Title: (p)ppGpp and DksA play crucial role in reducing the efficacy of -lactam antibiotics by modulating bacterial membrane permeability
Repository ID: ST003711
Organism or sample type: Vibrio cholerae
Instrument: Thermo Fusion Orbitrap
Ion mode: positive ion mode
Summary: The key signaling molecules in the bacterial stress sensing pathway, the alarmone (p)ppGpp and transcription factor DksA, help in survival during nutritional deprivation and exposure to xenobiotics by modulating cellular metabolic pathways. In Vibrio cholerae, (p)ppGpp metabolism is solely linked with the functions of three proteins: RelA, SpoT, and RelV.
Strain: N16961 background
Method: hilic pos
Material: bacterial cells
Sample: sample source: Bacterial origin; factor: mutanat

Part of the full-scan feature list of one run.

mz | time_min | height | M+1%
266.1057 | 6.46 | 1.9e4 | -
566.7205 | 6.46 | 1.7e4 | -
408.8058 | 6.46 | 1.5e4 | -
484.2016 | 6.46 | 1.4e4 | -
414.8138 | 6.46 | 1.3e4 | -
538.1315 | 6.46 | 1.1e4 | -
287.2217 | 6.46 | 9.8e3 | -
664.6975 | 6.46 | 9.6e3 | -
329.0859 | 6.46 | 9.5e3 | -
256.8989 | 6.46 | 9.3e3 | -
392.8318 | 6.46 | 9.0e3 | -
636.1085 | 6.46 | 8.7e3 | -
384.8656 | 6.46 | 7.2e3 | -
546.7366 | 6.46 | 7.0e3 | -
512.7907 | 6.46 | 6.4e3 | -
388.3424 | 6.46 | 6.0e3 | -
323.2987 | 6.46 | 5.8e3 | -
559.9152 | 6.46 | 4.5e3 | -
235.1904 | 6.46 | 4.3e3 | -
427.0953 | 6.49 | 5.5e4 | -
446.7615 | 6.49 | 3.9e4 | -
429.1383 | 6.49 | 2.1e4 | -
278.8809 | 6.49 | 1.7e4 | -
688.1742 | 6.49 | 1.7e4 | -
582.6948 | 6.49 | 1.3e4 | -
296.8530 | 6.49 | 1.2e4 | -
432.7857 | 6.49 | 8.7e3 | -
680.6717 | 6.49 | 8.3e3 | -
139.1482 | 6.49 | 7.6e3 | -
232.9015 | 6.49 | 5.9e3 | -
520.6942 | 6.49 | 5.5e3 | -
370.8411 | 6.49 | 5.2e3 | -
115.0503 | 6.49 | 5.1e3 | -
292.8182 | 6.49 | 5.1e3 | -
158.9220 | 6.52 | 4.9e4 | -
430.7876 | 6.52 | 3.5e4 | -
312.8269 | 6.52 | 2.2e4 | -
289.2738 | 6.52 | 2.2e4 | -
368.7875 | 6.52 | 1.8e4 | -
465.0513 | 6.52 | 1.7e4 | -
468.7435 | 6.52 | 1.6e4 | -
448.7597 | 6.52 | 1.5e4 | -
272.8730 | 6.52 | 1.3e4 | -
370.7850 | 6.52 | 8.9e3 | -
293.1748 | 6.52 | 7.4e3 | -
289.2374 | 6.52 | 6.3e3 | -
648.7233 | 6.52 | 6.1e3 | -
568.7187 | 6.52 | 6.0e3 | -
342.1274 | 6.52 | 5.8e3 | -
306.2428 | 6.52 | 5.7e3 | -
269.2112 | 6.52 | 5.5e3 | -
684.2031 | 6.52 | 5.2e3 | -
268.9461 | 6.52 | 5.2e3 | -
611.1845 | 6.52 | 4.8e3 | -
101.0962 | 6.52 | 4.6e3 | -
264.0900 | 6.55 | 2.5e4 | -
214.8499 | 6.55 | 2.2e4 | -
358.1012 | 6.55 | 2.0e4 | -
384.7613 | 6.55 | 2.0e4 | -
422.7172 | 6.55 | 1.7e4 | -
375.2240 | 6.55 | 1.1e4 | -
480.6760 | 6.55 | 9.6e3 | -
316.8368 | 6.55 | 9.2e3 | -
396.0570 | 6.55 | 8.6e3 | -
352.8136 | 6.55 | 7.6e3 | -
550.7466 | 6.55 | 7.3e3 | -
504.7201 | 6.55 | 6.1e3 | -
306.3003 | 6.55 | 6.0e3 | -
544.6738 | 6.55 | 5.3e3 | -
558.6504 | 6.55 | 5.2e3 | -
117.1387 | 6.55 | 4.1e3 | -
406.7434 | 6.58 | 2.0e4 | -
332.8108 | 6.58 | 1.9e4 | -
484.7176 | 6.58 | 1.3e4 | -
408.7409 | 6.58 | 1.1e4 | -
386.7591 | 6.58 | 1.1e4 | -
142.9482 | 6.58 | 8.7e3 | -
682.2406 | 6.58 | 8.6e3 | -
542.6761 | 6.58 | 8.4e3 | -
246.0795 | 6.58 | 7.1e3 | -
452.7695 | 6.58 | 7.0e3 | -
146.0813 | 6.58 | 4.9e3 | -
372.3191 | 6.58 | 4.7e3 | -
153.1275 | 6.58 | 4.2e3 | -
286.7844 | 6.61 | 2.3e4 | -
180.9039 | 6.61 | 1.4e4 | -
297.2399 | 6.61 | 1.3e4 | -
194.1468 | 6.61 | 1.1e4 | -
264.2534 | 6.61 | 8.9e3 | -
322.7611 | 6.61 | 8.6e3 | -
217.1677 | 6.61 | 7.2e3 | -
498.6472 | 6.61 | 7.1e3 | -
115.0754 | 6.61 | 6.5e3 | -
116.0819 | 6.61 | 5.6e3 | -
275.8476 | 6.61 | 5.2e3 | -
394.3468 | 6.61 | 5.1e3 | -
174.0873 | 6.61 | 4.9e3 | -
411.7804 | 6.61 | 4.4e3 | -
486.7157 | 6.61 | 4.2e3 | -
164.1282 | 6.63 | 2.3e4 | -
85.1013 | 6.63 | 1.8e4 | -
143.1179 | 6.63 | 1.8e4 | -
362.7144 | 6.63 | 1.4e4 | -
127.1231 | 6.63 | 1.3e4 | -
288.7819 | 6.63 | 1.3e4 | -
247.2268 | 6.63 | 1.2e4 | -
306.7872 | 6.63 | 1.1e4 | -
272.8080 | 6.63 | 1.1e4 | -
297.2173 | 6.63 | 1.0e4 | -
308.7845 | 6.63 | 9.4e3 | -
324.7585 | 6.63 | 9.3e3 | -
424.7149 | 6.63 | 9.2e3 | -
108.0557 | 6.63 | 9.0e3 | -
198.8760 | 6.63 | 9.0e3 | -
416.9153 | 6.63 | 8.1e3 | -
418.6757 | 6.63 | 8.0e3 | -
389.2395 | 6.63 | 7.3e3 | -
89.0599 | 6.63 | 7.1e3 | -
444.6993 | 6.63 | 6.5e3 | -
334.8088 | 6.63 | 5.5e3 | -
386.7406 | 6.63 | 5.0e3 | -
404.6992 | 6.63 | 5.0e3 | -
446.6968 | 6.63 | 4.9e3 | -
195.1225 | 6.63 | 4.6e3 | -
112.0870 | 6.63 | 4.6e3 | -
556.6059 | 6.63 | 4.5e3 | -
358.9308 | 6.63 | 4.2e3 | -
273.2424 | 6.66 | 2.3e4 | 18
206.0668 | 6.66 | 1.1e4 | -
390.7694 | 6.66 | 8.2e3 | -
436.6471 | 6.66 | 7.0e3 | -
204.2264 | 6.66 | 6.9e3 | -
260.0530 | 6.66 | 5.0e3 | -
268.1041 | 6.66 | 4.9e3 | -
187.1264 | 6.66 | 4.9e3 | -
170.0965 | 6.66 | 4.4e3 | -
527.1584 | 6.69 | 3.2e4 | -
325.1130 | 6.69 | 2.2e4 | -
679.0650 | 6.69 | 2.2e4 | -
617.0649 | 6.69 | 1.9e4 | -
360.7170 | 6.69 | 1.3e4 | -
309.2274 | 6.69 | 6.4e3 | -
446.2387 | 6.69 | 5.9e3 | -
137.0710 | 6.69 | 4.3e3 | -
212.8423 | 6.69 | 4.2e3 | -
72.0809 | 6.72 | 4.4e4 | -
132.1150 | 6.72 | 3.7e4 | -
487.1659 | 6.72 | 2.4e4 | -
153.0999 | 6.72 | 1.1e4 | -
168.1495 | 6.72 | 1.0e4 | -
202.1550 | 6.72 | 9.3e3 | -
601.0908 | 6.72 | 8.6e3 | -
482.6733 | 6.72 | 8.2e3 | -
496.6499 | 6.72 | 5.9e3 | -
84.0809 | 6.72 | 5.5e3 | -
406.6965 | 6.72 | 4.1e3 | -
169.0738 | 6.75 | 3.5e4 | -
668.1245 | 6.75 | 2.7e4 | -
346.7404 | 6.75 | 1.5e4 | -
131.0993 | 6.75 | 1.2e4 | -
72.0445 | 6.75 | 5.9e3 | -
161.1285 | 6.75 | 5.8e3 | -
538.1624 | 6.75 | 4.1e3 | -
347.1925 | 6.78 | 2.4e4 | -
280.1625 | 6.78 | 8.3e3 | -
255.2431 | 6.78 | 6.1e3 | -
226.1802 | 6.78 | 4.9e3 | -
466.6995 | 6.78 | 4.8e3 | -
398.6910 | 6.78 | 4.8e3 | -
445.1202 | 6.81 | 1.4e4 | -
254.8365 | 6.81 | 9.3e3 | -
328.7692 | 6.81 | 7.1e3 | -
368.7224 | 6.81 | 6.9e3 | -
300.7534 | 6.81 | 6.9e3 | -
257.2476 | 6.81 | 6.5e3 | -
159.1128 | 6.81 | 5.3e3 | -
494.6056 | 6.81 | 4.7e3 | -
149.0234 | 6.84 | 1.8e4 | -
233.1496 | 6.84 | 1.7e4 | -
107.0704 | 6.84 | 1.0e4 | -
203.0855 | 6.84 | 9.0e3 | -
302.7507 | 6.84 | 8.4e3 | -
136.1050 | 6.84 | 7.2e3 | -
434.6498 | 6.84 | 5.9e3 | -
370.7668 | 6.84 | 5.5e3 | -
444.4049 | 6.84 | 4.8e3 | -
139.0754 | 6.84 | 4.7e3 | -
351.3299 | 6.84 | 4.2e3 | -
456.6315 | 6.84 | 4.1e3 | -
103.0755 | 6.87 | 5.0e4 | -
279.1591 | 6.87 | 4.1e4 | -
215.1754 | 6.87 | 2.7e4 | -
235.1540 | 6.87 | 1.8e4 | -
344.7431 | 6.87 | 1.5e4 | -
275.0462 | 6.87 | 1.4e4 | -
253.0853 | 6.87 | 1.0e4 | -
313.0021 | 6.87 | 9.9e3 | -
203.0811 | 6.87 | 9.7e3 | -
336.6907 | 6.87 | 8.0e3 | -
199.2057 | 6.87 | 6.7e3 | -
386.6940 | 6.87 | 6.4e3 | -
246.7841 | 6.87 | 6.3e3 | -
297.3094 | 6.87 | 6.0e3 | -
282.2793 | 6.87 | 5.7e3 | -
458.6289 | 6.87 | 5.4e3 | -
111.1169 | 6.87 | 5.2e3 | -
518.6321 | 6.87 | 5.1e3 | -
122.0894 | 6.87 | 5.0e3 | -
544.6557 | 6.87 | 5.0e3 | -
218.8599 | 6.87 | 4.9e3 | -
283.1055 | 6.87 | 4.8e3 | -
528.6818 | 6.87 | 4.5e3 | -
286.2378 | 6.87 | 4.4e3 | -
504.6554 | 6.87 | 4.3e3 | -
188.8254 | 6.87 | 4.3e3 | -
163.1329 | 6.90 | 3.2e4 | 15
270.8105 | 6.90 | 2.3e4 | -
391.2844 | 6.90 | 1.3e4 | -
259.2268 | 6.90 | 1.2e4 | -
262.7581 | 6.90 | 1.0e4 | -
137.1325 | 6.90 | 8.1e3 | -
355.2341 | 6.90 | 7.5e3 | -
244.7870 | 6.90 | 7.2e3 | -
366.7251 | 6.90 | 7.1e3 | -
104.9924 | 6.90 | 6.6e3 | -
334.6935 | 6.90 | 6.0e3 | -
172.1445 | 6.90 | 5.9e3 | -
139.9148 | 6.90 | 5.7e3 | -
394.0872 | 6.90 | 5.5e3 | -
118.0945 | 6.90 | 5.4e3 | -
158.0965 | 6.90 | 5.3e3 | -
142.0863 | 6.90 | 4.9e3 | -
667.2293 | 6.93 | 5.7e4 | 35
689.2111 | 6.93 | 3.0e4 | -
217.1547 | 6.93 | 2.4e4 | -
779.1177 | 6.93 | 2.2e4 | -
129.1023 | 6.93 | 1.2e4 | -
128.0707 | 6.93 | 1.1e4 | -
191.1025 | 6.93 | 1.1e4 | -
260.7609 | 6.93 | 8.6e3 | -
96.9219 | 6.93 | 8.4e3 | -
217.1071 | 6.93 | 7.4e3 | -
151.0965 | 6.93 | 7.0e3 | -
205.0860 | 6.93 | 6.8e3 | -
250.8653 | 6.93 | 6.4e3 | -
320.7168 | 6.93 | 5.9e3 | -
116.0166 | 6.93 | 4.7e3 | -
419.3157 | 6.96 | 4.8e4 | 30
141.1639 | 6.96 | 1.3e4 | -
199.1693 | 6.96 | 1.0e4 | -
226.8208 | 6.96 | 9.7e3 | -
283.2244 | 6.96 | 8.8e3 | -
420.6730 | 6.96 | 8.4e3 | -
318.7246 | 6.96 | 7.8e3 | -
178.0355 | 6.96 | 6.8e3 | -
520.6294 | 6.96 | 5.5e3 | -
366.7307 | 6.96 | 5.5e3 | -
199.0390 | 6.96 | 5.1e3 | -
149.1584 | 6.96 | 4.5e3 | -
322.7141 | 6.96 | 4.1e3 | -
296.3061 | 6.99 | 2.6e4 | -
139.1118 | 6.99 | 2.2e4 | -
371.3157 | 6.99 | 1.7e4 | -
308.7665 | 6.99 | 1.7e4 | -
148.6567 | 6.99 | 1.6e4 | -
234.8339 | 6.99 | 1.4e4 | -
144.9275 | 6.99 | 1.4e4 | -
304.2483 | 6.99 | 1.3e4 | -
310.7639 | 6.99 | 1.1e4 | -
71.0857 | 6.99 | 9.7e3 | -
274.8265 | 6.99 | 8.4e3 | -
364.7330 | 6.99 | 8.4e3 | -
186.8283 | 6.99 | 7.9e3 | -
408.7230 | 6.99 | 7.4e3 | -
292.7926 | 6.99 | 7.2e3 | -
131.0816 | 6.99 | 7.1e3 | -
282.8396 | 6.99 | 6.5e3 | -
402.6679 | 6.99 | 6.1e3 | -
268.8315 | 6.99 | 4.2e3 | -
290.8004 | 7.02 | 1.8e4 | -
242.7947 | 7.02 | 1.4e4 | -
398.6732 | 7.02 | 1.3e4 | -
244.7920 | 7.02 | 1.0e4 | -
316.7274 | 7.02 | 8.7e3 | -
292.2201 | 7.02 | 8.1e3 | -
508.6791 | 7.02 | 8.0e3 | -
292.7979 | 7.02 | 7.5e3 | -
570.6797 | 7.02 | 7.0e3 | -
560.6298 | 7.02 | 6.7e3 | -
320.7221 | 7.02 | 6.4e3 | -
572.6771 | 7.02 | 6.0e3 | -
334.7903 | 7.02 | 6.0e3 | -
846.3083 | 7.05 | 3.4e4 | -
324.7404 | 7.05 | 2.0e4 | -
586.6537 | 7.05 | 1.6e4 | -
326.7379 | 7.05 | 1.6e4 | -
424.6968 | 7.05 | 1.4e4 | -
626.6071 | 7.05 | 1.4e4 | -
426.6943 | 7.05 | 1.4e4 | -
588.6512 | 7.05 | 1.2e4 | -
380.7069 | 7.05 | 1.1e4 | -
382.7046 | 7.05 | 8.2e3 | -
250.8079 | 7.08 | 5.0e4 | -
231.0993 | 7.08 | 4.9e4 | -
638.7009 | 7.08 | 4.8e4 | -
271.1306 | 7.08 | 4.7e4 | -
306.7743 | 7.08 | 4.6e4 | -
414.7438 | 7.08 | 4.6e4 | -
388.7200 | 7.08 | 3.9e4 | -
676.6568 | 7.08 | 3.7e4 | -
350.7641 | 7.08 | 3.6e4 | -
378.7861 | 7.08 | 3.4e4 | -
612.6769 | 7.08 | 3.4e4 | -
478.7422 | 7.08 | 3.3e4 | -
450.7204 | 7.08 | 2.9e4 | -
650.6332 | 7.08 | 2.8e4 | -
550.6766 | 7.08 | 2.7e4 | -
308.7720 | 7.08 | 2.6e4 | -
390.7177 | 7.08 | 2.5e4 | -
640.6986 | 7.08 | 2.5e4 | -
678.6547 | 7.08 | 2.2e4 | -
352.7618 | 7.08 | 2.2e4 | -
514.7002 | 7.08 | 2.2e4 | -
578.6980 | 7.08 | 2.1e4 | -
452.7181 | 7.08 | 2.0e4 | -
552.6747 | 7.08 | 1.9e4 | -
776.6135 | 7.08 | 1.9e4 | -
614.6751 | 7.08 | 1.9e4 | -
414.2155 | 7.08 | 1.9e4 | -
289.1412 | 7.08 | 1.8e4 | -
252.8055 | 7.08 | 1.7e4 | -
867.2378 | 7.08 | 1.6e4 | -
169.0374 | 7.08 | 1.6e4 | -
712.6334 | 7.08 | 1.5e4 | -
812.5892 | 7.08 | 1.4e4 | -
750.5888 | 7.08 | 1.3e4 | -
357.2403 | 7.08 | 1.2e4 | -
814.5879 | 7.08 | 1.2e4 | -
372.7523 | 7.08 | 1.2e4 | -
317.1151 | 7.08 | 1.1e4 | -
329.1726 | 7.08 | 1.1e4 | -
486.6971 | 7.08 | 8.0e3 | -
273.1099 | 7.08 | 6.7e3 | -
310.7699 | 7.08 | 6.2e3 | -
266.8392 | 7.11 | 4.3e4 | -
414.7624 | 7.11 | 3.4e4 | -
370.7540 | 7.11 | 3.3e4 | -
674.6774 | 7.11 | 3.0e4 | -
278.8297 | 7.11 | 2.5e4 | -
483.0760 | 7.11 | 2.1e4 | -
336.8527 | 7.11 | 2.1e4 | -
610.6980 | 7.11 | 2.1e4 | -
268.8368 | 7.11 | 1.9e4 | -
434.8299 | 7.11 | 1.9e4 | -
536.7656 | 7.11 | 1.8e4 | -
416.7420 | 7.11 | 1.8e4 | -
404.7512 | 7.11 | 1.4e4 | -
648.6537 | 7.11 | 1.4e4 | -
79.9899 | 7.11 | 1.3e4 | -
450.7390 | 7.11 | 1.1e4 | -
116.8910 | 7.11 | 1.1e4 | -
774.6341 | 7.11 | 1.1e4 | -
392.9065 | 7.11 | 8.4e3 | -
457.2715 | 7.11 | 7.8e3 | -
312.8083 | 7.11 | 7.4e3 | -
114.8928 | 7.14 | 5.5e4 | -
670.7190 | 7.14 | 5.3e4 | -
428.7959 | 7.14 | 5.1e4 | -
474.7836 | 7.14 | 5.1e4 | -
570.7627 | 7.14 | 4.8e4 | -
348.7849 | 7.14 | 4.7e4 | -
310.8473 | 7.14 | 4.6e4 | -
180.8716 | 7.14 | 4.6e4 | -
276.8505 | 7.14 | 4.5e4 | -
608.7187 | 7.14 | 4.4e4 | -
140.9365 | 7.14 | 4.1e4 | -
418.8540 | 7.14 | 3.5e4 | -
124.9227 | 7.14 | 3.4e4 | -
770.6750 | 7.14 | 3.1e4 | -
388.8607 | 7.14 | 3.1e4 | -
138.9195 | 7.14 | 3.0e4 | -
512.8744 | 7.14 | 3.0e4 | -
350.7826 | 7.14 | 2.6e4 | -
114.8939 | 7.14 | 2.6e4 | -
534.7863 | 7.14 | 2.6e4 | -
446.7620 | 7.14 | 2.5e4 | -
476.7628 | 7.14 | 2.3e4 | -
510.7415 | 7.14 | 2.2e4 | -
574.7212 | 7.14 | 1.9e4 | -
654.7431 | 7.14 | 1.9e4 | -
360.8126 | 7.14 | 1.8e4 | -
810.6102 | 7.14 | 1.8e4 | -
708.6749 | 7.14 | 1.6e4 | -
382.2213 | 7.14 | 1.6e4 | -
610.8517 | 7.14 | 1.4e4 | -
730.7401 | 7.14 | 1.3e4 | -
210.8727 | 7.14 | 1.3e4 | -
612.6958 | 7.14 | 1.2e4 | -
712.6519 | 7.14 | 1.2e4 | -
616.7877 | 7.14 | 1.1e4 | -
